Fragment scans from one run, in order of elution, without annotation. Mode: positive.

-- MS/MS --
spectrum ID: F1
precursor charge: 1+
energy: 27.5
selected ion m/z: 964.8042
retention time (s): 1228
| mass/charge | Height |
| ----- | ----- |
| 657.7144 | 28 |
| 184.0464 | 26 |
| 91.9491 | 100 |
| 82.9451 | 30 |

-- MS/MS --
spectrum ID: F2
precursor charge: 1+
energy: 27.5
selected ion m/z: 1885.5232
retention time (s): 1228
| mass/charge | Height |
| ----- | ----- |
| 980.7844 | 25 |
| 979.7823 | 30 |
| 954.7664 | 65 |
| 953.7623 | 100 |
| 947.3458 | 16 |
| 943.2289 | 17 |
| 927.7417 | 24 |
| 767.9186 | 17 |
| 671.5015 | 28 |
| 649.5285 | 23 |
| 529.0515 | 15 |
| 442.7986 | 13 |
| 224.5324 | 11 |
| 170.6754 | 10 |
| 156.6664 | 9 |
| 137.2529 | 8 |

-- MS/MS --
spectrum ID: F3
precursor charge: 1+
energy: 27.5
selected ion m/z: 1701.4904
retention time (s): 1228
| mass/charge | Height |
| ----- | ----- |
| 1290.9316 | 28 |
| 1196.2407 | 35 |
| 851.4711 | 26 |
| 599.5107 | 38 |
| 576.5024 | 34 |
| 575.5070 | 100 |
| 573.4899 | 45 |
| 535.0999 | 25 |
| 336.0541 | 24 |
| 277.6400 | 20 |
| 252.4313 | 20 |
| 153.0298 | 20 |
| 152.5599 | 15 |

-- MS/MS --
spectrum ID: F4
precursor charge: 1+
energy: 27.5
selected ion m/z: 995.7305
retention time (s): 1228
| mass/charge | Height |
| ----- | ----- |
| 927.7437 | 100 |
| 671.5019 | 13 |
| 599.4986 | 8 |
| 544.9274 | 6 |
| 205.1231 | 7 |
| 91.9500 | 31 |

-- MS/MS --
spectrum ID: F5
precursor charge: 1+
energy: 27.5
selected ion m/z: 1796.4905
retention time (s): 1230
| mass/charge | Height |
| ----- | ----- |
| 1475.2867 | 37 |
| 954.7731 | 68 |
| 953.7723 | 100 |
| 928.7529 | 77 |
| 927.7442 | 100 |
| 908.8725 | 28 |
| 865.7354 | 28 |
| 684.0767 | 23 |
| 599.5042 | 29 |
| 596.8478 | 23 |
| 554.3609 | 28 |
| 548.4204 | 27 |
| 525.3602 | 23 |
| 249.0237 | 20 |
| 239.0959 | 27 |
| 225.0435 | 20 |
| 204.2692 | 22 |
| 195.5854 | 24 |

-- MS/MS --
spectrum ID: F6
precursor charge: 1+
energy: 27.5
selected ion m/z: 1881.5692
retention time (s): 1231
| mass/charge | Height |
| ----- | ----- |
| 709.0469 | 50 |
| 679.6670 | 63 |
| 649.5223 | 57 |
| 625.8896 | 47 |
| 604.5418 | 71 |
| 603.5425 | 100 |
| 486.5205 | 42 |
| 427.7780 | 47 |
| 425.5161 | 54 |
| 275.2642 | 39 |
| 228.0263 | 36 |
| 227.1796 | 35 |
| 196.4405 | 31 |
| 191.8854 | 40 |
| 158.3183 | 33 |
| 157.2320 | 35 |
| 155.5623 | 34 |
| 132.7732 | 29 |
| 131.0863 | 32 |

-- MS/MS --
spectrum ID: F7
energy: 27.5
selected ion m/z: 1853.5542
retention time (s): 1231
| mass/charge | Height |
| ----- | ----- |
| 1622.7961 | 45 |
| 1419.7957 | 51 |
| 769.8810 | 43 |
| 713.4390 | 41 |
| 649.5275 | 45 |
| 603.5430 | 79 |
| 577.5223 | 100 |
| 405.1204 | 31 |
| 296.6628 | 29 |
| 175.6226 | 27 |

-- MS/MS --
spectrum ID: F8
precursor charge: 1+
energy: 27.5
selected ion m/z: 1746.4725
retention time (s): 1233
| mass/charge | Height |
| ----- | ----- |
| 1648.2998 | 29 |
| 929.7617 | 56 |
| 903.7358 | 100 |
| 891.7454 | 23 |
| 877.7293 | 36 |
| 865.7288 | 42 |
| 542.7865 | 16 |
| 459.8312 | 14 |
| 440.0301 | 14 |
| 410.1492 | 15 |
| 344.1322 | 14 |
| 296.3161 | 21 |
| 162.4318 | 15 |
| 145.7734 | 11 |
| 124.3297 | 8 |

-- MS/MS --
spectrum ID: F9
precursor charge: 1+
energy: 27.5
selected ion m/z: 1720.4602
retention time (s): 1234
| mass/charge | Height |
| ----- | ----- |
| 1468.9854 | 41 |
| 903.7494 | 69 |
| 878.7270 | 57 |
| 877.7287 | 100 |
| 866.7410 | 59 |
| 839.7107 | 32 |
| 812.0240 | 31 |
| 355.3661 | 25 |
| 348.2816 | 27 |
| 185.4364 | 21 |
| 185.2715 | 23 |
| 146.6752 | 20 |
| 139.0708 | 15 |
| 130.8111 | 16 |
| 120.3688 | 15 |

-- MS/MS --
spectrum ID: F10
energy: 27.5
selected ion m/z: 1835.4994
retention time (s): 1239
| mass/charge | Height |
| ----- | ----- |
| 1750.9110 | 63 |
| 980.2087 | 50 |
| 955.7787 | 50 |
| 953.7588 | 100 |
| 948.7534 | 51 |
| 821.2734 | 50 |
| 668.7573 | 45 |
| 459.3227 | 43 |
| 456.2511 | 42 |
| 339.2927 | 43 |
| 316.3914 | 39 |
| 302.5543 | 36 |
| 263.3451 | 37 |
| 213.1619 | 34 |
| 167.7310 | 29 |
| 160.6062 | 25 |
| 152.3341 | 29 |
| 130.7959 | 27 |

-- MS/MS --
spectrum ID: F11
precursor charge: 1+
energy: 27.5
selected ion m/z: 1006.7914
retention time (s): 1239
| mass/charge | Height |
| ----- | ----- |
| 1006.7862 | 75 |
| 304.3132 | 34 |
| 266.1967 | 32 |
| 228.7603 | 24 |
| 203.9931 | 23 |
| 91.9491 | 100 |
| 72.9089 | 19 |

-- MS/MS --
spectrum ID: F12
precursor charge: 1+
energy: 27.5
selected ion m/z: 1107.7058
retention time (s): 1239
| mass/charge | Height |
| ----- | ----- |
| 980.6681 | 16 |
| 855.6118 | 16 |
| 835.7536 | 15 |
| 673.3134 | 15 |
| 556.9154 | 16 |
| 285.8029 | 14 |
| 226.9523 | 75 |
| 158.9650 | 100 |
| 98.9790 | 12 |
| 91.9546 | 28 |
| 91.9490 | 23 |
| 90.9771 | 82 |
| 90.9728 | 12 |

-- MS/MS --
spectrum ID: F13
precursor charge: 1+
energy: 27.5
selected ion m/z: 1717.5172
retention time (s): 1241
| mass/charge | Height |
| ----- | ----- |
| 906.7619 | 6 |
| 905.7595 | 100 |
| 904.7484 | 18 |
| 903.7419 | 12 |
| 835.7610 | 4 |
| 834.7556 | 25 |
| 625.5197 | 6 |
| 623.5024 | 16 |
| 603.5349 | 6 |
| 601.5211 | 11 |
| 592.5322 | 4 |
| 570.5486 | 3 |

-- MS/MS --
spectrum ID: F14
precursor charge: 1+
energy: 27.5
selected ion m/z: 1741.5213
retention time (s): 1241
| mass/charge | Height |
| ----- | ----- |
| 930.7635 | 62 |
| 929.7600 | 100 |
| 835.7591 | 8 |
| 834.7567 | 13 |
| 649.5190 | 5 |
| 648.5089 | 3 |
| 647.5043 | 10 |
| 645.4836 | 7 |
| 625.5173 | 11 |
| 603.5382 | 6 |

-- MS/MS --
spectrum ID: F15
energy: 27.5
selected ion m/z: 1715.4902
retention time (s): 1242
| mass/charge | Height |
| ----- | ----- |
| 903.7445 | 76 |
| 835.7642 | 8 |
| 834.7590 | 21 |
| 647.5062 | 9 |
| 621.4899 | 7 |
| 605.5408 | 21 |
| 604.5388 | 48 |
| 603.5316 | 79 |
| 602.5247 | 100 |
| 601.5205 | 79 |
| 599.5082 | 8 |
| 572.5537 | 13 |
| 571.5526 | 50 |
| 570.5493 | 41 |
| 524.4776 | 15 |
| 523.4751 | 18 |
| 266.2561 | 7 |
| 265.2533 | 17 |
| 263.2373 | 7 |
| 135.1171 | 10 |
| 123.1168 | 7 |
| 121.1012 | 9 |

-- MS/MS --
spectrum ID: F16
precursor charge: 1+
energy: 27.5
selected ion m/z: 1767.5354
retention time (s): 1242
| mass/charge | Height |
| ----- | ----- |
| 1186.0062 | 6 |
| 982.4816 | 5 |
| 956.7831 | 52 |
| 955.7770 | 100 |
| 834.7592 | 6 |
| 750.2380 | 5 |
| 738.2524 | 5 |
| 699.5392 | 5 |
| 673.5259 | 7 |
| 577.5238 | 5 |
| 465.7500 | 4 |
| 432.4058 | 4 |
| 244.6602 | 3 |
| 232.6698 | 4 |
| 226.6450 | 3 |
| 221.3777 | 3 |
| 185.8293 | 4 |

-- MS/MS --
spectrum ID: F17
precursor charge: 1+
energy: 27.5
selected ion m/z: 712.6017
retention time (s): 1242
| mass/charge | Height |
| ----- | ----- |
| 195.9041 | 40 |
| 135.9610 | 35 |
| 91.9540 | 100 |
| 59.0602 | 33 |

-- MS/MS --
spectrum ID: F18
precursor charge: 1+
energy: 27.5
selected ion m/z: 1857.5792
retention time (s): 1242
| mass/charge | Height |
| ----- | ----- |
| 1649.9884 | 26 |
| 1603.0229 | 33 |
| 1267.2507 | 26 |
| 906.7635 | 48 |
| 905.7538 | 100 |
| 623.4998 | 26 |
| 601.5249 | 20 |
| 379.1295 | 18 |
| 326.0824 | 19 |
| 287.0784 | 20 |
| 235.0356 | 17 |
| 189.8177 | 15 |
| 161.0885 | 14 |

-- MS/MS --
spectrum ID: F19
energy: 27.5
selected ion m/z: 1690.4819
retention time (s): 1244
| mass/charge | Height |
| ----- | ----- |
| 879.7428 | 100 |
| 833.7489 | 24 |
| 604.5332 | 13 |
| 603.5280 | 44 |
| 602.5244 | 73 |
| 601.5234 | 44 |
| 580.5366 | 15 |
| 579.5285 | 41 |
| 578.5226 | 82 |
| 577.5160 | 92 |
| 576.5081 | 70 |
| 575.5057 | 51 |
| 573.5626 | 9 |
| 572.5555 | 41 |
| 571.5534 | 86 |
| 570.5483 | 55 |
| 525.4826 | 17 |
| 524.4769 | 25 |
| 523.4749 | 21 |
| 265.2521 | 10 |
| 263.2378 | 9 |
| 123.1172 | 13 |

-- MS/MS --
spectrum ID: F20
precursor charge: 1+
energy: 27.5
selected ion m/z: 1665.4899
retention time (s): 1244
| mass/charge | Height |
| ----- | ----- |
| 1116.1041 | 5 |
| 853.7285 | 100 |
| 834.7596 | 47 |
| 717.7612 | 5 |
| 597.4898 | 12 |
| 592.5330 | 9 |
| 577.5124 | 4 |
| 575.5076 | 12 |
| 573.4844 | 6 |
| 267.3638 | 3 |
| 259.1757 | 3 |

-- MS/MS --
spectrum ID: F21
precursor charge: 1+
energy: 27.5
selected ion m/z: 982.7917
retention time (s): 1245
| mass/charge | Height |
| ----- | ----- |
| 982.7998 | 100 |
| 890.1675 | 13 |
| 654.6109 | 15 |
| 606.6949 | 11 |
| 408.1375 | 12 |
| 184.0755 | 13 |
| 100.1120 | 11 |
| 91.9498 | 47 |

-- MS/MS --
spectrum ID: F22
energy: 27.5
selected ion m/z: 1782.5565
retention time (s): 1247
| mass/charge | Height |
| ----- | ----- |
| 651.5380 | 16 |
| 627.5404 | 11 |
| 625.5186 | 14 |
| 604.5417 | 24 |
| 603.5372 | 77 |
| 602.5237 | 18 |
| 601.5226 | 79 |
| 578.5236 | 35 |
| 577.5213 | 100 |
| 576.5116 | 17 |
| 575.5038 | 53 |
| 341.3077 | 15 |
| 339.2903 | 13 |
| 337.2742 | 10 |
| 313.2764 | 12 |
| 269.2272 | 15 |
| 265.2527 | 16 |
| 203.1801 | 20 |
| 163.1486 | 15 |
| 135.1169 | 14 |
| 133.1012 | 14 |
| 123.1167 | 14 |

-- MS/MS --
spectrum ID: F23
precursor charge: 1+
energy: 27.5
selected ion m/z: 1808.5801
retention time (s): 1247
| mass/charge | Height |
| ----- | ----- |
| 1398.9962 | 12 |
| 1278.3621 | 13 |
| 881.7494 | 20 |
| 652.5486 | 14 |
| 651.5366 | 32 |
| 604.5396 | 22 |
| 603.5386 | 100 |
| 602.5235 | 22 |
| 601.5206 | 95 |
| 578.5248 | 23 |
| 577.5220 | 71 |
| 576.5182 | 12 |
| 575.5042 | 26 |
| 526.3301 | 10 |
| 339.2893 | 27 |
| 337.2747 | 12 |
| 265.2540 | 26 |
| 249.1641 | 10 |
| 175.1482 | 10 |
| 171.1168 | 11 |
| 135.1169 | 21 |
| 133.1015 | 11 |

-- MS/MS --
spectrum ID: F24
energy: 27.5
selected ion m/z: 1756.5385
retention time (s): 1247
| mass/charge | Height |
| ----- | ----- |
| 1267.6592 | 11 |
| 625.5172 | 13 |
| 603.5398 | 48 |
| 601.5208 | 100 |
| 599.6819 | 9 |
| 577.5215 | 75 |
| 576.5097 | 16 |
| 575.5026 | 59 |
| 388.5109 | 9 |
| 339.2874 | 12 |
| 337.2761 | 11 |
| 336.1528 | 7 |
| 322.0394 | 8 |
| 313.2760 | 11 |
| 265.2545 | 13 |
| 263.2383 | 9 |
| 258.6147 | 6 |
| 203.1791 | 8 |
| 149.1330 | 5 |
| 135.1172 | 10 |
| 123.1167 | 6 |
| 121.1010 | 6 |

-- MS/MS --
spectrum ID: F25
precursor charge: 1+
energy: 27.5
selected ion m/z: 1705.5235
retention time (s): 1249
| mass/charge | Height |
| ----- | ----- |
| 602.5258 | 15 |
| 601.5209 | 43 |
| 578.5240 | 17 |
| 577.5199 | 46 |
| 576.5084 | 36 |
| 575.5051 | 100 |
| 552.5083 | 10 |
| 551.5053 | 28 |
| 549.4949 | 5 |
| 319.2652 | 3 |
| 313.2755 | 5 |
| 265.2531 | 7 |
| 263.2377 | 8 |
| 239.2375 | 8 |
| 137.1329 | 4 |
| 135.1171 | 4 |
| 123.1173 | 7 |
| 121.1016 | 6 |

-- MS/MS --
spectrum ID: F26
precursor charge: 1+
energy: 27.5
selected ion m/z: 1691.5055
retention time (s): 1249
| mass/charge | Height |
| ----- | ----- |
| 1656.5415 | 4 |
| 880.7484 | 75 |
| 879.7439 | 100 |
| 835.7623 | 22 |
| 834.7599 | 34 |
| 624.5089 | 6 |
| 623.5051 | 10 |
| 602.5277 | 4 |
| 601.5229 | 7 |
| 599.5049 | 8 |
| 598.4977 | 3 |
| 597.4884 | 8 |
| 592.5343 | 5 |
| 577.5249 | 5 |
| 576.5041 | 4 |
| 575.5045 | 5 |
| 570.5495 | 5 |
| 545.4568 | 4 |

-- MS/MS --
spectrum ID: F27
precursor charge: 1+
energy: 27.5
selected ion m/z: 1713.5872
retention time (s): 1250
| mass/charge | Height |
| ----- | ----- |
| 882.7576 | 11 |
| 881.7518 | 82 |
| 880.7493 | 100 |
| 879.7522 | 50 |
| 856.7479 | 12 |
| 855.7328 | 66 |
| 854.7352 | 77 |
| 853.7332 | 44 |
| 604.5458 | 20 |
| 603.5379 | 62 |
| 602.5269 | 32 |
| 601.5201 | 77 |
| 600.5115 | 16 |
| 599.5035 | 30 |
| 598.4943 | 20 |
| 597.4910 | 21 |
| 577.5213 | 14 |
| 576.5119 | 21 |
| 575.5093 | 12 |
| 570.5496 | 58 |
| 523.4786 | 13 |
| 123.1165 | 11 |

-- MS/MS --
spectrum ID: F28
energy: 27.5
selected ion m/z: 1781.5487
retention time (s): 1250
| mass/charge | Height |
| ----- | ----- |
| 1678.9020 | 32 |
| 650.7421 | 23 |
| 603.5287 | 29 |
| 601.5276 | 53 |
| 577.5182 | 100 |
| 575.5045 | 56 |
| 451.8452 | 19 |
| 392.8519 | 19 |
| 195.9921 | 15 |
| 123.1173 | 13 |

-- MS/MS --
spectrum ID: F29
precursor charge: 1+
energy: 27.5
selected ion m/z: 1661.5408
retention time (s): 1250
| mass/charge | Height |
| ----- | ----- |
| 831.1042 | 37 |
| 576.5112 | 84 |
| 575.5053 | 100 |
| 571.5516 | 44 |
| 570.5517 | 84 |
| 551.5022 | 45 |
| 390.7424 | 29 |
| 360.9750 | 29 |
| 325.7890 | 28 |
| 200.6275 | 23 |
| 200.1466 | 20 |
| 162.8136 | 22 |
| 154.0114 | 20 |
| 114.9376 | 16 |

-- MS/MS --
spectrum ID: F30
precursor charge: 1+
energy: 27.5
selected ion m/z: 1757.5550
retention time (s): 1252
| mass/charge | Height |
| ----- | ----- |
| 627.5339 | 7 |
| 604.5394 | 23 |
| 603.5364 | 64 |
| 602.5248 | 33 |
| 601.5211 | 100 |
| 600.5113 | 9 |
| 599.5049 | 17 |
| 578.5244 | 15 |
| 577.5208 | 49 |
| 576.5082 | 15 |
| 575.5052 | 48 |
| 339.2928 | 7 |
| 313.2749 | 4 |
| 265.2527 | 14 |
| 263.2373 | 13 |
| 247.2425 | 4 |
| 239.2375 | 5 |
| 163.1480 | 4 |
| 149.1333 | 6 |
| 135.1171 | 9 |
| 123.1171 | 8 |
| 121.1016 | 8 |

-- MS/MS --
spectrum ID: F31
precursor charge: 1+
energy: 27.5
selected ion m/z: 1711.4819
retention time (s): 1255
| mass/charge | Height |
| ----- | ----- |
| 880.7510 | 58 |
| 879.7424 | 100 |
| 854.7338 | 58 |
| 853.7293 | 59 |
| 597.4871 | 21 |
| 563.3265 | 17 |
| 550.0570 | 15 |
| 343.3001 | 13 |
| 240.9153 | 12 |
| 200.6931 | 11 |

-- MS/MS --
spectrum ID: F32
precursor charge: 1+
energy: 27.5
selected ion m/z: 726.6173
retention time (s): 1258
| mass/charge | Height |
| ----- | ----- |
| 541.0624 | 37 |
| 516.2804 | 42 |
| 264.1259 | 39 |
| 91.9525 | 100 |

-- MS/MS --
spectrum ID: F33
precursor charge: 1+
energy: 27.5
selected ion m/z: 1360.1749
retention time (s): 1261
| mass/charge | Height |
| ----- | ----- |
| 1251.2697 | 96 |
| 857.9150 | 90 |
| 853.0022 | 100 |
| 685.0316 | 90 |
| 507.2779 | 90 |

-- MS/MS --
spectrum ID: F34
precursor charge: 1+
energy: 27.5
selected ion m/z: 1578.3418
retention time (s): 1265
| mass/charge | Height |
| ----- | ----- |
| 882.7629 | 96 |
| 881.7597 | 100 |
| 626.5258 | 7 |
| 625.5179 | 13 |
| 604.5394 | 5 |
| 603.5366 | 7 |
| 600.5064 | 8 |
| 599.5026 | 19 |
| 578.5227 | 6 |
| 577.5209 | 12 |
| 351.2303 | 3 |
| 265.2546 | 3 |

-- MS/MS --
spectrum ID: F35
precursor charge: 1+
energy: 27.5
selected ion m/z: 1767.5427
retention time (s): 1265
| mass/charge | Height |
| ----- | ----- |
| 934.7891 | 3 |
| 933.7883 | 4 |
| 908.7793 | 60 |
| 907.7749 | 100 |
| 882.7625 | 37 |
| 881.7603 | 65 |
| 626.5202 | 10 |
| 625.5184 | 30 |
| 623.5065 | 4 |
| 604.5408 | 5 |
| 603.5367 | 17 |
| 600.5089 | 5 |
| 599.5029 | 12 |
| 578.5254 | 4 |
| 577.5209 | 8 |
| 265.2534 | 3 |

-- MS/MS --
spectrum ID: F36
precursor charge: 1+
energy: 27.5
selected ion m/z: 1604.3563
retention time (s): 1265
| mass/charge | Height |
| ----- | ----- |
| 908.7780 | 100 |
| 908.5919 | 3 |
| 907.7753 | 98 |
| 720.5804 | 3 |
| 627.5369 | 4 |
| 626.5218 | 11 |
| 625.5181 | 22 |
| 623.5090 | 4 |
| 605.5513 | 3 |
| 604.5407 | 8 |
| 603.5397 | 15 |

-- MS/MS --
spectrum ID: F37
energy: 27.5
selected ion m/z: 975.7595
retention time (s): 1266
| mass/charge | Height |
| ----- | ----- |
| 945.1313 | 5 |
| 932.4116 | 5 |
| 907.7750 | 100 |
| 845.5386 | 4 |
| 822.0624 | 4 |
| 625.5158 | 16 |
| 603.5363 | 11 |
| 486.9747 | 6 |
| 135.1176 | 5 |
| 100.9762 | 4 |
| 100.8642 | 6 |
| 91.9519 | 22 |
| 83.0856 | 5 |
| 80.9088 | 4 |
| 75.9548 | 4 |

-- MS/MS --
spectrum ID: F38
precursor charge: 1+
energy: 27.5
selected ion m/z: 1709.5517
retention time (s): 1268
| mass/charge | Height |
| ----- | ----- |
| 832.6273 | 5 |
| 754.0441 | 5 |
| 603.5335 | 33 |
| 577.5200 | 100 |
| 551.5067 | 33 |
| 499.9167 | 5 |
| 419.5899 | 4 |
| 410.3376 | 4 |
| 344.0693 | 5 |
| 265.2549 | 9 |
| 260.0143 | 4 |
| 121.1012 | 5 |

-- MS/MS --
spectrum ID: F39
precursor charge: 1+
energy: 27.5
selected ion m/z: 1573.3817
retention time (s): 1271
| mass/charge | Height |
| ----- | ----- |
| 891.2754 | 44 |
| 603.5358 | 91 |
| 577.5235 | 100 |
| 571.9340 | 34 |
| 565.4234 | 36 |
| 562.3717 | 36 |
| 469.6303 | 33 |
| 252.2685 | 29 |
| 252.2439 | 26 |
| 231.2442 | 27 |
| 150.8283 | 24 |
| 120.4551 | 18 |

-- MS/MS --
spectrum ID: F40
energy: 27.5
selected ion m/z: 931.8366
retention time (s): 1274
| mass/charge | Height |
| ----- | ----- |
| 772.5630 | 33 |
| 658.3901 | 40 |
| 634.5732 | 52 |
| 633.5712 | 67 |
| 632.5643 | 84 |
| 631.5569 | 58 |
| 630.5551 | 36 |
| 604.5337 | 43 |
| 602.5212 | 51 |
| 601.5111 | 50 |
| 123.1175 | 34 |
| 121.1019 | 36 |
| 109.1016 | 62 |
| 97.1014 | 45 |
| 96.0891 | 59 |
| 95.0860 | 92 |
| 91.9490 | 47 |
| 83.0856 | 57 |
| 82.0736 | 37 |
| 81.0702 | 100 |
| 69.0701 | 47 |
| 67.0547 | 51 |

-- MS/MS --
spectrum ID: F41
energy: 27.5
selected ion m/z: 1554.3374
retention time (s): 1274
| mass/charge | Height |
| ----- | ----- |
| 881.7573 | 100 |
| 668.1208 | 13 |
| 586.1543 | 13 |
| 502.5587 | 12 |
| 443.8673 | 13 |
| 257.2748 | 11 |
| 237.9278 | 10 |
| 226.0736 | 12 |
| 220.8269 | 10 |
| 202.3118 | 10 |
| 172.0215 | 8 |
| 158.5328 | 9 |
| 153.0281 | 8 |
| 138.1321 | 8 |
| 110.6205 | 6 |

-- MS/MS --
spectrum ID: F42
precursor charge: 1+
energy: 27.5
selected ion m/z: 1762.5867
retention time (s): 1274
| mass/charge | Height |
| ----- | ----- |
| 1434.6106 | 100 |
| 385.7795 | 82 |
| 179.3355 | 63 |

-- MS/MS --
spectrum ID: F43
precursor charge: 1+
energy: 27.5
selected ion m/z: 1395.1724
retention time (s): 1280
| mass/charge | Height |
| ----- | ----- |
| 840.6629 | 20 |
| 722.5955 | 100 |
| 721.5911 | 93 |
| 696.5743 | 25 |
| 695.5716 | 35 |
| 645.2491 | 18 |
| 635.0221 | 18 |
| 370.3584 | 18 |
| 354.2509 | 29 |
| 353.2464 | 82 |
| 327.2303 | 38 |
| 299.2635 | 17 |

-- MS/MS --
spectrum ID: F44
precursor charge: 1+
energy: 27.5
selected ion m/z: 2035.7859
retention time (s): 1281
| mass/charge | Height |
| ----- | ----- |
| 370.3557 | 14 |
| 369.3526 | 100 |
| 287.2739 | 3 |
| 259.2425 | 4 |
| 257.2267 | 3 |
| 243.2111 | 7 |
| 233.2267 | 4 |
| 217.1953 | 3 |
| 215.1800 | 4 |
| 203.1799 | 4 |
| 189.1646 | 4 |
| 175.1487 | 5 |
| 161.1329 | 11 |
| 149.1330 | 4 |
| 147.1172 | 10 |

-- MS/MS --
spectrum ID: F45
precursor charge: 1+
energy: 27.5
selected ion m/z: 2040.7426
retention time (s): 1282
| mass/charge | Height |
| ----- | ----- |
| 696.5784 | 22 |
| 695.5762 | 100 |
| 370.3558 | 4 |
| 369.3544 | 5 |
| 328.2333 | 3 |
| 327.2303 | 41 |

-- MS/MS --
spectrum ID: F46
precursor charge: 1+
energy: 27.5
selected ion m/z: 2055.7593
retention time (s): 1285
| mass/charge | Height |
| ----- | ----- |
| 1280.1880 | 4 |
| 727.3013 | 4 |
| 710.5989 | 15 |
| 709.5908 | 44 |
| 696.5767 | 17 |
| 695.5758 | 100 |
| 446.1658 | 4 |
| 383.3662 | 5 |
| 369.3529 | 5 |
| 328.2339 | 8 |
| 327.2301 | 52 |
| 327.1928 | 5 |

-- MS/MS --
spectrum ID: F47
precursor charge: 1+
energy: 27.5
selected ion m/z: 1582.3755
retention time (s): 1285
| mass/charge | Height |
| ----- | ----- |
| 910.7914 | 100 |
| 909.7900 | 68 |
| 892.8151 | 11 |
| 862.4269 | 11 |
| 779.0677 | 11 |
| 628.5369 | 12 |
| 605.5592 | 9 |
| 558.9612 | 9 |
| 360.4415 | 9 |
| 342.7789 | 10 |
| 315.0436 | 9 |
| 213.8877 | 7 |
| 206.4676 | 8 |

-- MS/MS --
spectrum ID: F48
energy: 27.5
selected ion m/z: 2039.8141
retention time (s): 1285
| mass/charge | Height |
| ----- | ----- |
| 855.6965 | 28 |
| 370.3568 | 53 |
| 369.3541 | 100 |
| 312.7332 | 23 |
| 265.5367 | 23 |

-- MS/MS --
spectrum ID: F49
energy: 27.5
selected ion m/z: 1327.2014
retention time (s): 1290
| mass/charge | Height |
| ----- | ----- |
| 915.3800 | 29 |
| 804.4619 | 31 |
| 401.7703 | 29 |
| 383.3684 | 100 |
| 378.3804 | 31 |
| 369.3513 | 38 |
| 161.1330 | 37 |
| 91.9542 | 58 |
| 91.9484 | 57 |

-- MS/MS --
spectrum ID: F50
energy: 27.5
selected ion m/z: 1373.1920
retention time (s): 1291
| mass/charge | Height |
| ----- | ----- |
| 1223.4930 | 32 |
| 832.3942 | 29 |
| 761.1435 | 28 |
| 724.6082 | 100 |
| 723.5964 | 99 |
| 647.2264 | 26 |
| 577.6446 | 24 |
| 508.4812 | 25 |
| 369.8176 | 24 |
| 335.7813 | 27 |
| 327.2313 | 72 |
| 187.0011 | 23 |
| 180.0453 | 27 |

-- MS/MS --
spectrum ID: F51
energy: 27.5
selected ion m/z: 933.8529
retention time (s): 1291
| mass/charge | Height |
| ----- | ----- |
| 499.1714 | 31 |
| 495.0195 | 39 |
| 480.7301 | 29 |
| 222.0112 | 27 |
| 95.0858 | 38 |
| 91.9536 | 100 |
| 91.9474 | 59 |
| 83.0860 | 38 |
| 83.0191 | 25 |

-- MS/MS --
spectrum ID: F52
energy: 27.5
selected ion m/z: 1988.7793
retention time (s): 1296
| mass/charge | Height |
| ----- | ----- |
| 1314.2073 | 9 |
| 370.3552 | 18 |
| 369.3526 | 100 |
| 304.2336 | 8 |
| 175.1477 | 8 |
| 162.7786 | 5 |
| 161.1323 | 9 |
| 147.1170 | 14 |

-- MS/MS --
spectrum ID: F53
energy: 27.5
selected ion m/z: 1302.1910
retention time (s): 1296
| mass/charge | Height |
| ----- | ----- |
| 555.0461 | 23 |
| 460.5410 | 24 |
| 395.8734 | 25 |
| 369.3531 | 49 |
| 259.7430 | 20 |
| 211.8794 | 22 |
| 207.9551 | 19 |
| 116.8607 | 24 |
| 96.0243 | 24 |
| 91.9520 | 100 |

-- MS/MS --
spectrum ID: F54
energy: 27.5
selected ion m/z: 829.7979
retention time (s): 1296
| mass/charge | Height |
| ----- | ----- |
| 627.6899 | 27 |
| 571.7414 | 30 |
| 570.5473 | 100 |
| 352.8754 | 24 |
| 349.3429 | 27 |
| 196.8205 | 27 |
| 180.9706 | 21 |
| 133.0854 | 22 |
| 91.9546 | 49 |
| 91.9488 | 69 |

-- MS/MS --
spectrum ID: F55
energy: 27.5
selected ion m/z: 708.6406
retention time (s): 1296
| mass/charge | Height |
| ----- | ----- |
| 383.9116 | 9 |
| 177.0606 | 9 |
| 91.9515 | 35 |
| 60.0561 | 100 |
| 59.0608 | 7 |

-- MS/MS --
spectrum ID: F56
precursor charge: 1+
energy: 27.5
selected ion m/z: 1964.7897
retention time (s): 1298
| mass/charge | Height |
| ----- | ----- |
| 370.3558 | 13 |
| 369.3528 | 100 |
| 259.2429 | 4 |
| 257.2267 | 3 |
| 243.2115 | 5 |
| 233.2270 | 3 |
| 215.1799 | 4 |
| 189.1640 | 4 |
| 175.1487 | 5 |
| 161.1331 | 10 |
| 149.1329 | 4 |
| 147.1173 | 10 |
| 135.1173 | 6 |

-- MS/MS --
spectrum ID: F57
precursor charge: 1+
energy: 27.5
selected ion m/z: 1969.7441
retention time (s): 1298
| mass/charge | Height |
| ----- | ----- |
| 672.5799 | 24 |
| 671.5763 | 100 |
| 370.3565 | 6 |
| 369.3524 | 9 |
| 303.2303 | 34 |

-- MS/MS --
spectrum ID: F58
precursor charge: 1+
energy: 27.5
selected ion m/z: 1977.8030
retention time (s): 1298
| mass/charge | Height |
| ----- | ----- |
| 384.3720 | 6 |
| 383.3685 | 48 |
| 370.3557 | 15 |
| 369.3527 | 100 |
| 287.2740 | 5 |
| 273.2586 | 4 |
| 259.2430 | 4 |
| 257.2275 | 4 |
| 247.2424 | 4 |
| 243.2117 | 8 |
| 233.2270 | 4 |
| 229.1960 | 3 |
| 215.1801 | 5 |
| 203.1800 | 5 |
| 189.1644 | 6 |
| 175.1487 | 7 |
| 161.1331 | 16 |
| 149.1329 | 6 |
| 147.1174 | 14 |

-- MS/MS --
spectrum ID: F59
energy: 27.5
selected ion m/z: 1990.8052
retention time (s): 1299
| mass/charge | Height |
| ----- | ----- |
| 1284.5953 | 5 |
| 559.0884 | 4 |
| 370.3560 | 14 |
| 369.3528 | 100 |
| 247.2428 | 3 |
| 243.2110 | 7 |
| 229.1959 | 4 |
| 203.1799 | 3 |
| 175.1481 | 5 |
| 161.1325 | 10 |
| 149.1326 | 4 |
| 147.1167 | 9 |

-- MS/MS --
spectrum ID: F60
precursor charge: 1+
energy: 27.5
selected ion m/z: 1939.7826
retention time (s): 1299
| mass/charge | Height |
| ----- | ----- |
| 1711.2192 | 5 |
| 1300.9385 | 4 |
| 487.1872 | 4 |
| 401.0281 | 3 |
| 383.3699 | 6 |
| 381.8200 | 3 |
| 370.3553 | 21 |
| 369.3984 | 7 |
| 369.3524 | 100 |
| 345.9557 | 3 |
| 287.2775 | 4 |
| 259.2430 | 4 |
| 257.2278 | 3 |
| 243.2111 | 6 |
| 217.1964 | 3 |
| 215.1797 | 6 |
| 203.1805 | 4 |
| 161.1326 | 9 |
| 149.1323 | 4 |
| 147.1167 | 8 |
| 135.1171 | 5 |

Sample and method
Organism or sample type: Mus musculus
Instrument: Thermo Q Exactive Orbitrap
Treatment: dimethyl fumarate
Material: blood plasma
Medium: control diet
Sample: diet: ctrl; sample source: Plasma; chromatography: Reversed phase; Thermo Acclaim C30 (150 x 2.1mm,3um)
Title: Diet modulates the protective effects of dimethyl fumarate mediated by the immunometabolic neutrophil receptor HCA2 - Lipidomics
